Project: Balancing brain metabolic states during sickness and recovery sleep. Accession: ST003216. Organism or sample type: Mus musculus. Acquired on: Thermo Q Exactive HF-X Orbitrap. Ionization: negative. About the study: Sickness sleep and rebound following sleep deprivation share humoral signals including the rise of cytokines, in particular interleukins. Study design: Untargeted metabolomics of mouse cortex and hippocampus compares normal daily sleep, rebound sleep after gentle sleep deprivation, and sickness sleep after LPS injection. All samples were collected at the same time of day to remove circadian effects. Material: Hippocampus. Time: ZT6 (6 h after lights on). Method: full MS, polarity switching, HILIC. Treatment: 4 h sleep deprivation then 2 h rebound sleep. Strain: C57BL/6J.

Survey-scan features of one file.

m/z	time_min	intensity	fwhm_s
93.0094	2.95	6.7e5	8
65.9985	2.95	6.1e5	10
273.0915	2.95	5.9e5	6
190.0734	2.95	5.1e5	7
114.0196	2.95	5.0e5	22
202.0734	2.95	4.8e5	27
67.0301	2.95	4.8e5	9
112.9992	2.95	4.6e5	17
210.0785	2.95	4.4e5	11
129.0192	2.95	4.4e5	21
158.0822	2.95	4.2e5	7
150.0308	2.95	3.5e5	28
135.0312	2.95	3.4e5	24
223.1088	2.95	3.4e5	8
147.0309	2.95	3.1e5	18
110.0247	2.95	3.0e5	27
469.1005	2.97	4.4e6	6
409.2361	2.97	4.4e6	4
133.0506	2.97	3.5e6	3
157.1233	2.97	3.2e6	6
111.0087	2.97	3.1e6	3
180.0335	2.97	3.0e6	3
115.0399	2.97	3.0e6	4
134.0471	2.97	2.9e6	4
321.1554	2.97	2.8e6	7
143.0348	2.97	2.6e6	4
111.0199	2.97	2.0e6	4
137.0355	2.97	1.8e6	4
99.0087	2.97	1.7e6	4
187.1087	2.97	1.5e6	3
129.0556	2.97	1.4e6	6
133.0869	2.97	1.4e6	4
170.0822	2.97	1.3e6	4
156.0665	2.97	1.2e6	7
86.0248	2.97	1.2e6	18
143.0712	2.97	1.0e6	6
261.1343	2.97	9.7e5	3
494.3254	2.97	9.5e5	4
131.0712	2.97	9.3e5	7
101.0243	2.97	8.9e5	83
226.1084	2.97	8.3e5	6
165.0556	2.97	6.8e5	4
215.1040	2.97	6.3e5	4
148.0404	2.97	6.2e5	4
325.5776	2.97	6.2e5	3
131.0349	2.97	5.8e5	6
160.0622	2.97	5.7e5	8
233.1029	2.97	5.5e5	3
228.0889	2.97	5.5e5	12
221.0302	2.97	5.3e5	4
159.1026	2.97	5.1e5	4
568.2685	2.97	4.8e5	6
274.0755	2.97	4.7e5	3
437.0743	2.97	4.4e5	4
127.0399	2.97	4.3e5	4
111.0450	2.97	4.2e5	8
185.0455	2.97	4.1e5	7
142.0508	2.97	3.7e5	3
145.0142	2.97	3.7e5	7
152.0464	2.97	3.5e5	24
103.9989	2.97	3.5e5	8
278.1153	2.97	3.4e5	7
156.0302	2.97	3.3e5	7
316.1401	2.97	3.1e5	3
201.1245	2.97	3.1e5	6
243.0998	2.97	3.0e5	11
126.0559	2.97	3.0e5	6
432.1809	2.99	1.7e6	4
191.0197	2.99	1.7e6	3
151.0512	2.99	9.9e5	4
306.0765	2.99	9.5e5	4
241.0830	2.99	7.6e5	4
771.9312	2.99	6.8e5	3
188.0940	2.99	3.0e5	10
89.0173	3.01	1.9e6	6
917.4807	3.01	1.2e6	7
146.0822	3.01	4.2e5	20
281.0990	3.01	4.0e5	4
916.9744	3.01	3.6e5	3
378.2414	3.02	1.5e6	8
145.0519	3.04	1.6e6	6
177.0782	3.04	6.5e5	7
161.0469	3.04	5.1e5	6
159.0310	3.04	3.0e5	26
101.0607	3.06	4.5e6	33
91.0285	3.06	2.1e6	7
187.0418	3.06	1.1e6	6
117.0192	3.06	6.9e5	58
115.0763	3.08	4.5e6	13
128.0352	3.08	1.8e6	6
89.0090	3.08	4.6e5	6
93.0345	3.12	3.7e6	7
138.0196	3.12	3.2e6	4
121.0294	3.14	4.0e6	6
219.1067	3.14	1.6e6	20
84.0091	3.14	1.3e6	11
309.1125	3.14	3.0e5	20
89.0315	3.16	3.3e6	4
89.0177	3.17	4.2e6	11
89.0313	3.17	3.3e6	3
115.0763	3.23	4.2e6	6
89.0315	3.23	3.0e6	4
89.0307	3.23	2.5e6	4
89.0088	3.23	6.7e5	13
191.0197	3.25	2.3e6	16
130.0409	3.25	3.4e5	10
157.1233	3.27	4.2e6	4
103.0400	3.27	1.7e6	12
87.0452	3.29	3.7e6	13
115.0763	3.31	4.4e6	4
157.1233	3.32	4.4e6	25
138.0195	3.32	3.6e6	31
353.1453	3.32	8.3e5	9
174.9565	3.32	3.2e5	20
172.9578	3.34	3.4e5	4
129.0920	3.38	2.3e6	24
107.0362	3.38	2.1e6	9
121.0518	3.38	1.1e6	8
221.0122	3.38	1.1e6	15
121.0294	3.42	3.6e6	6
236.0048	3.42	7.2e5	17
89.0210	3.47	1.7e6	7
89.0088	3.49	1.6e6	9
273.0762	3.49	5.0e5	16
87.0452	3.53	3.2e6	10
289.0372	3.53	5.0e5	20
87.0088	3.57	3.6e6	25
107.0362	3.57	3.5e6	6
109.0406	3.57	3.1e6	6
83.0251	3.57	2.9e6	4
136.0515	3.57	2.0e6	4
82.0410	3.57	1.9e6	6
132.0566	3.57	1.7e6	7
121.0518	3.57	1.7e6	9
124.0515	3.57	1.7e6	4
88.7803	3.57	1.5e6	10
89.2693	3.57	1.5e6	10
163.0624	3.57	1.4e6	4
148.0516	3.57	1.4e6	4
145.0519	3.57	1.4e6	4
134.0359	3.57	1.3e6	4
122.0359	3.57	1.1e6	4
120.0566	3.57	1.1e6	11
110.0358	3.57	9.7e5	7
111.0562	3.57	8.7e5	4
150.0671	3.57	7.7e5	8
133.0518	3.57	7.7e5	12
126.0308	3.57	6.6e5	8
98.0246	3.57	6.1e5	33
125.0355	3.57	5.7e5	8
130.0409	3.57	5.4e5	7
105.0457	3.57	5.3e5	7
72.9931	3.57	5.2e5	9
157.0514	3.57	4.4e5	7
270.9754	3.57	3.6e5	19
160.0613	3.59	6.5e5	18
196.0284	3.59	3.9e5	11
263.0407	3.61	4.5e5	10
288.9859	3.61	3.7e5	17
187.0392	3.61	3.2e5	17
179.0560	3.62	5.6e5	17
325.1841	3.62	4.9e5	135
121.0294	3.64	4.0e6	12
87.0452	3.64	3.6e6	6
377.0406	3.64	3.6e5	15
143.1076	3.66	3.1e6	34
178.0178	3.66	7.8e5	11
83.0250	3.68	1.8e6	5
109.0406	3.68	1.7e6	10
81.0458	3.68	5.4e5	16
138.0671	3.68	3.7e5	7
101.0607	3.70	4.5e6	16
163.0624	3.70	6.7e5	15
135.0451	3.72	4.9e5	12
223.1186	3.72	4.8e5	14
198.9542	3.72	3.3e5	21
221.0122	3.74	5.6e5	5
131.0362	3.74	3.0e5	10
134.0471	3.76	4.5e6	8
89.0310	3.77	2.0e6	5
115.0763	3.79	4.6e6	8
93.0345	3.79	4.2e6	35
87.0451	3.79	3.6e6	39
138.0195	3.79	3.4e6	9
129.0920	3.79	2.6e6	9
89.0180	3.79	1.3e6	7
372.9706	3.79	4.5e5	24
130.0508	3.79	4.1e5	18
143.1076	3.81	3.3e6	11
107.0362	3.81	1.3e6	15
103.0400	3.83	2.4e6	8
73.0294	3.83	2.1e6	12
121.0294	3.85	4.3e6	14
138.0195	3.87	3.4e6	14
112.9856	3.87	7.6e5	5
76.9700	3.89	5.7e5	101
106.0410	3.91	4.5e6	7
255.2329	3.91	3.3e6	7
239.0438	3.94	9.6e5	16
417.1168	3.94	4.2e5	16
143.1076	3.96	3.4e6	8
129.0920	3.96	2.6e6	16
169.0175	3.96	1.9e6	11
85.0295	3.96	1.3e6	64
119.0348	3.96	5.6e5	25
86.0247	3.96	3.6e5	134
134.0593	4.00	5.7e5	6
134.0501	4.06	6.3e5	16
73.0294	4.07	2.1e6	15
135.0441	4.07	1.6e6	15
288.0713	4.07	4.9e5	19
637.1603	4.07	3.5e5	11
223.0393	4.07	3.1e5	12
101.0607	4.09	4.4e6	18
533.1864	4.09	2.5e6	12
448.0404	4.09	6.5e5	20
312.0949	4.09	3.2e5	16
477.1772	4.11	1.0e6	18
115.0399	4.11	9.6e5	11
93.0345	4.13	4.1e6	41
143.1076	4.13	3.4e6	6
541.1720	4.13	1.6e6	13
466.1020	4.13	8.1e5	17
134.0440	4.13	7.3e5	8
101.0243	4.13	6.9e5	15
540.1758	4.13	4.2e5	13
138.0195	4.15	3.6e6	12
152.0022	4.15	8.6e5	10
134.0593	4.15	7.7e5	8
112.9855	4.17	8.2e5	8
134.0348	4.19	5.0e5	10
121.0294	4.21	4.3e6	23
255.2329	4.21	3.6e6	16
143.1076	4.21	3.4e6	23
128.0352	4.21	2.5e6	69
294.9932	4.21	6.0e5	51
132.0567	4.24	4.5e6	5
121.0519	4.24	3.8e6	5
109.0406	4.24	3.4e6	5
131.0362	4.24	2.3e6	5
163.0625	4.24	2.1e6	5
133.0519	4.24	2.1e6	5
148.0516	4.24	2.1e6	5
145.0519	4.24	2.0e6	5
147.0675	4.24	1.8e6	5
136.0515	4.24	1.7e6	5
91.0301	4.24	1.6e6	5
157.0519	4.24	1.6e6	6
159.0676	4.24	1.5e6	7
82.0410	4.24	1.4e6	5
120.0566	4.24	1.4e6	5
122.0359	4.24	1.3e6	5
150.0672	4.24	1.2e6	5
173.0830	4.24	1.1e6	5
124.0515	4.24	1.1e6	5
175.0625	4.24	1.0e6	5
92.0254	4.24	1.0e6	6
177.0781	4.24	9.9e5	5
130.0409	4.24	9.9e5	5
186.0785	4.24	9.4e5	6
118.0410	4.24	9.3e5	5
105.0457	4.24	8.4e5	5
162.0672	4.24	8.1e5	5
172.0628	4.24	7.5e5	10
146.0723	4.24	7.4e5	5
108.0203	4.24	7.2e5	5
149.0467	4.24	6.7e5	5
144.0566	4.24	6.3e5	7
161.0463	4.24	5.6e5	5
187.0620	4.24	5.4e5	5
110.0359	4.24	5.3e5	5
138.0672	4.24	5.2e5	5
160.0516	4.24	5.1e5	9
216.0889	4.24	5.0e5	8
95.0250	4.24	4.8e5	5
108.0566	4.24	4.6e5	5
125.0355	4.24	4.4e5	5
204.0885	4.24	4.4e5	5
185.0825	4.24	4.3e5	5
90.0097	4.24	4.0e5	7
201.0776	4.24	3.7e5	8
173.0463	4.24	3.4e5	5
152.0464	4.24	3.1e5	6
162.0784	4.24	3.1e5	6
146.0359	4.24	3.1e5	6
166.0619	4.24	3.0e5	6
159.0305	4.24	2.9e5	6
174.0671	4.24	2.9e5	8
97.0406	4.24	2.9e5	6
112.9855	4.26	7.9e5	6
96.9695	4.28	1.5e6	136
116.0352	4.28	6.7e5	14
75.0087	4.28	5.7e5	11
96.9773	4.28	4.6e5	48
112.0516	4.38	3.8e6	16
285.0744	4.38	1.2e6	16
315.0851	4.39	9.1e5	16
174.0407	4.41	1.4e6	145
115.0400	4.41	9.4e5	14
120.0566	4.41	6.6e5	8
133.0519	4.41	5.0e5	6
163.0625	4.41	4.3e5	7
131.0362	4.41	3.3e5	7
87.0451	4.43	4.6e6	8
128.0353	4.43	4.4e6	12
73.0295	4.43	2.0e6	14
109.0406	4.43	1.7e6	8
91.0301	4.43	9.5e5	5
132.0566	4.43	9.1e5	8
145.0519	4.43	5.3e5	10
136.0515	4.43	5.1e5	11
130.0409	4.43	5.0e5	5
105.0457	4.43	4.1e5	7
118.0410	4.43	3.1e5	8
255.2329	4.45	3.5e6	27
129.0920	4.45	2.6e6	12
171.1390	4.45	1.8e6	153
134.0477	4.47	4.2e6	5
147.0298	4.47	3.3e5	18
69.0345	4.49	7.4e5	5
71.0138	4.49	7.4e5	12
163.0625	4.49	3.7e5	6
101.0607	4.51	4.5e6	12
112.9855	4.51	8.4e5	27
85.0295	4.53	2.4e6	12
239.0400	4.53	1.3e6	19
335.0791	4.53	8.0e5	20
238.0436	4.53	3.3e5	18
171.1390	4.54	1.6e6	4
155.0097	4.54	5.6e5	14
69.0345	4.56	1.9e6	4
71.0138	4.56	9.9e5	17
94.9902	4.56	3.6e5	48
238.1278	4.56	3.3e5	160
73.0294	4.58	2.1e6	21
115.0399	4.58	8.9e5	16
383.0993	4.58	3.2e5	13
422.1887	4.58	3.0e5	12
111.0199	4.60	1.0e6	14
161.0626	4.60	5.8e5	11
423.1851	4.60	5.3e5	11
171.0429	4.60	4.9e5	10
354.1399	4.60	3.9e5	21
278.1291	4.62	1.7e6	12
169.0981	4.62	8.2e5	85
177.0224	4.62	4.7e5	13
248.0800	4.62	4.3e5	102
264.1088	4.62	3.0e5	11
101.0607	4.64	4.5e6	8
103.0400	4.64	9.9e5	21
79.9573	4.64	4.8e5	7
271.1398	4.64	4.0e5	11
94.9902	4.64	3.2e5	9
85.0294	4.66	3.2e6	8
69.0345	4.66	2.2e6	10
179.0560	4.66	9.7e5	19
181.0717	4.66	6.2e5	16
123.0216	4.66	5.3e5	16
195.0873	4.66	4.6e5	11
111.0199	4.68	3.3e6	4
134.0491	4.68	1.4e6	24
135.0633	4.68	1.2e6	10
101.0243	4.68	7.7e5	46
125.0029	4.68	4.8e5	6
124.9939	4.68	4.8e5	17
96.9773	4.68	4.5e5	6
109.0406	4.69	1.7e6	3
107.0362	4.69	1.0e6	4
253.1292	4.69	9.6e5	18
132.0566	4.69	8.0e5	6
82.0410	4.69	6.5e5	4
92.0253	4.69	6.3e5	6
163.0624	4.69	5.7e5	4
148.0515	4.69	5.4e5	6
106.9807	4.69	5.1e5	19
125.9906	4.69	5.1e5	18
136.0515	4.69	5.0e5	6
111.0563	4.69	5.0e5	4
145.0518	4.69	5.0e5	3
110.0358	4.69	4.9e5	6
120.0566	4.69	4.8e5	4
150.0671	4.69	3.9e5	4
121.0518	4.69	3.7e5	6
105.0457	4.69	3.6e5	6
107.0250	4.69	3.5e5	7
405.1242	4.69	3.5e5	12
138.0671	4.69	3.4e5	8
81.0457	4.69	3.2e5	6
82.0298	4.69	3.2e5	8
126.0195	4.69	3.1e5	19
299.0077	4.69	3.1e5	20
68.0141	4.69	3.0e5	4
97.0406	4.69	2.9e5	4
76.9700	4.71	5.8e5	27
372.1046	4.71	4.4e5	20
96.9773	4.73	4.2e5	8
317.0181	4.75	5.7e5	19
195.0443	4.75	4.7e5	17
315.0027	4.75	4.5e5	29
93.0345	4.77	4.3e6	15
